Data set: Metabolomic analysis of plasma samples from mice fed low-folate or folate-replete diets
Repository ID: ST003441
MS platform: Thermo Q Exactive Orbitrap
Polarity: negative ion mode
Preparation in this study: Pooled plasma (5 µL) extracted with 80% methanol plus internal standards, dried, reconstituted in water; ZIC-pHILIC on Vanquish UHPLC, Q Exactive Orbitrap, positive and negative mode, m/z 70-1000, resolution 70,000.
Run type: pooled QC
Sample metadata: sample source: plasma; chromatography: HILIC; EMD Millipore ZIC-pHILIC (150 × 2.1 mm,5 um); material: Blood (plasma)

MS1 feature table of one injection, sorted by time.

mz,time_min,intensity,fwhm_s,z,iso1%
296.870,10.86,2.9e5,29,-,-
107.934,10.86,1.2e5,209,-,-
196.951,10.86,8.7e4,13,-,-
330.880,10.86,8.6e4,20,-,-
256.911,10.86,8.3e4,28,-,-
332.891,10.86,5.3e4,32,-,-
302.053,10.86,5.0e4,11,-,-
572.792,10.86,4.6e4,14,-,-
419.012,10.86,4.3e4,14,-,-
436.804,10.86,4.2e4,21,-,-
224.024,10.86,3.9e4,15,-,-
296.983,10.86,3.8e4,9,-,-
355.089,10.86,3.5e4,12,-,-
394.847,10.88,4.1e5,15,1,12
333.060,10.88,2.3e5,11,1,13
103.004,10.88,2.1e5,9,-,-
534.805,10.88,1.9e5,15,-,-
196.895,10.88,1.2e5,11,-,-
336.877,10.88,7.9e4,18,-,-
357.000,10.88,7.9e4,15,-,-
654.766,10.88,5.8e4,18,-,-
289.039,10.88,5.3e4,12,-,-
316.870,10.88,5.3e4,12,-,-
574.800,10.88,4.6e4,26,-,-
178.885,10.88,4.1e4,14,-,-
398.887,10.88,4.0e4,12,-,-
412.883,10.90,4.2e5,15,-,-
198.918,10.90,3.8e5,35,-,-
259.023,10.90,3.0e5,19,1,9
474.814,10.90,2.1e5,12,1,12
114.936,10.90,1.3e5,146,-,-
412.870,10.90,1.2e5,19,-,-
335.880,10.90,9.7e4,13,-,-
632.785,10.90,6.5e4,14,-,-
135.945,10.90,6.4e4,16,-,-
554.781,10.90,6.2e4,12,-,-
178.941,10.90,5.9e4,14,-,-
510.861,10.90,5.7e4,13,-,-
428.858,10.90,5.2e4,16,-,-
450.839,10.90,4.8e4,32,-,-
556.789,10.90,4.8e4,18,-,-
630.821,10.90,4.5e4,16,-,-
158.926,10.92,4.4e5,14,-,-
308.058,10.92,2.6e5,50,1,10
532.843,10.92,1.3e5,19,-,-
458.854,10.92,9.2e4,13,-,-
376.836,10.92,8.7e4,9,-,-
237.903,10.92,8.6e4,26,-,-
610.803,10.92,8.3e4,8,-,-
390.901,10.92,6.7e4,11,-,-
518.820,10.92,5.8e4,19,-,-
238.900,10.92,5.3e4,16,-,-
352.891,10.92,3.9e4,22,-,-
620.771,10.92,3.5e4,11,-,-
436.829,10.94,2.0e5,16,-,-
454.840,10.94,1.9e5,21,-,-
163.025,10.94,1.5e5,18,-,-
232.903,10.94,8.5e4,26,-,-
378.888,10.94,7.8e4,25,-,-
265.148,10.94,6.1e4,19,-,-
576.763,10.94,5.5e4,13,-,-
296.896,10.94,4.6e4,25,-,-
133.007,10.94,4.6e4,15,-,-
652.759,10.94,4.6e4,12,-,-
256.918,10.94,4.5e4,27,-,-
299.016,10.94,4.0e4,9,-,-
526.825,10.94,3.6e4,12,-,-
552.803,10.94,3.6e4,16,-,-
168.991,10.96,1.4e5,11,-,-
221.061,10.96,1.1e5,14,-,-
360.877,10.96,9.1e4,19,-,-
432.858,10.96,5.7e4,13,-,-
504.012,10.96,5.7e4,13,-,-
277.034,10.96,4.5e4,13,-,-
434.865,10.98,2.1e5,22,-,-
71.014,10.98,1.7e5,6,-,-
467.092,10.98,7.6e4,8,-,-
321.064,10.98,6.5e4,6,-,-
406.035,10.98,5.3e4,21,-,-
540.803,10.98,4.5e4,25,-,-
438.854,10.98,4.4e4,22,-,-
480.832,10.98,3.9e4,41,-,-
238.978,11.00,2.8e5,11,-,-
105.019,11.00,2.0e5,32,-,-
496.795,11.00,6.4e4,26,-,-
434.852,11.00,5.1e4,32,-,-
230.992,11.00,4.6e4,12,-,-
80.965,11.01,3.5e5,114,-,-
275.022,11.01,1.9e5,8,-,-
254.937,11.01,1.6e5,14,-,-
237.981,11.01,7.4e4,8,-,-
189.005,11.01,6.1e4,11,-,-
221.947,11.01,4.8e4,11,-,-
144.046,11.01,4.7e4,35,-,-
274.026,11.01,4.3e4,6,-,-
232.911,11.01,3.5e4,5,-,-
272.948,11.03,1.2e5,12,-,-
252.974,11.03,7.4e4,9,-,-
308.993,11.03,6.9e4,8,-,-
386.970,11.03,6.5e4,8,-,-
72.993,11.03,5.0e4,13,-,-
336.888,11.05,2.4e5,38,-,-
316.955,11.05,2.3e5,13,-,-
71.014,11.05,2.2e5,6,-,-
133.010,11.05,1.6e5,7,-,-
280.910,11.05,8.2e4,32,-,-
132.974,11.05,7.8e4,7,-,-
133.056,11.05,6.9e4,9,-,-
289.034,11.05,5.6e4,12,-,-
525.994,11.05,4.6e4,31,-,-
554.825,11.05,4.3e4,27,-,-
418.855,11.05,3.9e4,22,-,-
128.997,11.07,3.0e5,26,-,-
356.863,11.07,2.3e5,35,-,-
196.867,11.07,1.5e5,187,-,-
358.888,11.07,1.2e5,39,-,-
220.900,11.07,9.8e4,28,-,-
394.932,11.07,6.9e4,12,-,-
340.877,11.07,6.0e4,26,-,-
352.862,11.07,5.6e4,26,-,-
230.913,11.07,5.0e4,12,-,-
315.966,11.07,4.7e4,16,-,-
216.917,11.07,3.8e4,39,-,-
346.126,11.07,3.5e4,11,-,-
313.970,11.09,1.1e5,13,-,-
136.962,11.09,6.6e4,73,-,-
156.937,11.09,6.5e4,34,-,-
315.959,11.09,4.8e4,13,-,-
236.989,11.11,4.1e5,16,-,-
235.992,11.11,1.1e5,19,-,-
476.822,11.11,8.5e4,28,-,-
197.013,11.11,7.0e4,19,-,-
318.878,11.11,4.9e4,35,-,-
299.094,11.11,4.8e4,8,-,-
308.099,11.11,4.1e4,9,-,-
314.966,11.13,3.4e5,15,-,-
392.944,11.13,9.6e4,15,-,-
416.829,11.13,5.4e4,33,-,-
460.836,11.13,3.5e4,33,-,-
424.050,11.15,1.4e5,14,-,-
118.952,11.15,1.4e5,71,-,-
335.158,11.15,8.6e4,13,-,-
434.815,11.15,5.1e4,20,-,-
375.847,11.15,3.6e4,18,-,-
297.870,11.15,3.6e4,14,-,-
276.896,11.17,1.7e5,38,-,-
316.878,11.17,6.8e4,14,-,-
139.007,11.19,1.9e5,74,-,-
258.992,11.19,1.1e5,16,-,-
390.983,11.19,3.5e4,7,-,-
307.152,11.21,2.2e5,11,1,16
396.855,11.21,9.2e4,29,-,-
295.881,11.21,3.7e4,34,-,-
294.881,11.23,1.7e5,32,-,-
390.870,11.23,1.6e5,30,1,23
421.067,11.23,1.4e5,18,-,-
235.914,11.23,1.2e5,36,-,-
372.859,11.23,1.2e5,28,1,25
253.924,11.23,1.0e5,36,1,23
254.921,11.23,6.5e4,41,-,-
456.847,11.23,6.5e4,35,-,-
298.878,11.23,6.4e4,39,-,-
293.136,11.23,4.8e4,12,-,-
230.997,11.23,4.7e4,14,-,-
416.866,11.23,4.2e4,30,-,-
338.888,11.25,1.3e5,45,-,-
313.891,11.25,1.1e5,33,-,-
175.947,11.25,1.0e5,39,-,-
260.911,11.25,1.0e5,46,-,-
408.880,11.25,9.6e4,32,-,-
187.109,11.25,6.8e4,13,-,-
176.944,11.25,6.3e4,24,-,-
405.129,11.25,5.9e4,11,-,-
294.907,11.25,5.8e4,37,-,-
260.893,11.25,5.8e4,57,-,-
217.036,11.25,5.2e4,13,-,-
426.891,11.25,4.5e4,32,-,-
194.906,11.27,7.6e4,44,-,-
439.098,11.27,7.5e4,9,-,-
238.911,11.27,7.3e4,33,-,-
428.017,11.27,5.2e4,47,-,-
380.870,11.27,5.1e4,33,-,-
330.903,11.29,3.1e5,34,1,14
232.131,11.29,5.4e4,18,-,-
152.928,11.29,5.3e4,37,-,-
328.938,11.31,1.1e5,11,-,-
203.104,11.31,1.1e5,9,-,-
158.944,11.31,8.8e4,71,-,-
261.026,11.31,4.0e4,13,-,-
135.024,11.31,4.0e4,7,-,-
466.944,11.33,9.5e4,13,-,-
289.116,11.33,7.8e4,11,-,-
278.921,11.33,4.3e4,41,-,-
309.993,11.33,3.5e4,17,-,-
125.900,11.35,3.1e5,77,-,-
200.944,11.35,7.6e4,66,-,-
229.047,11.35,7.4e4,19,-,-
390.955,11.35,4.8e4,14,-,-
326.974,11.35,3.9e4,12,-,-
388.967,11.37,2.3e5,14,1,13
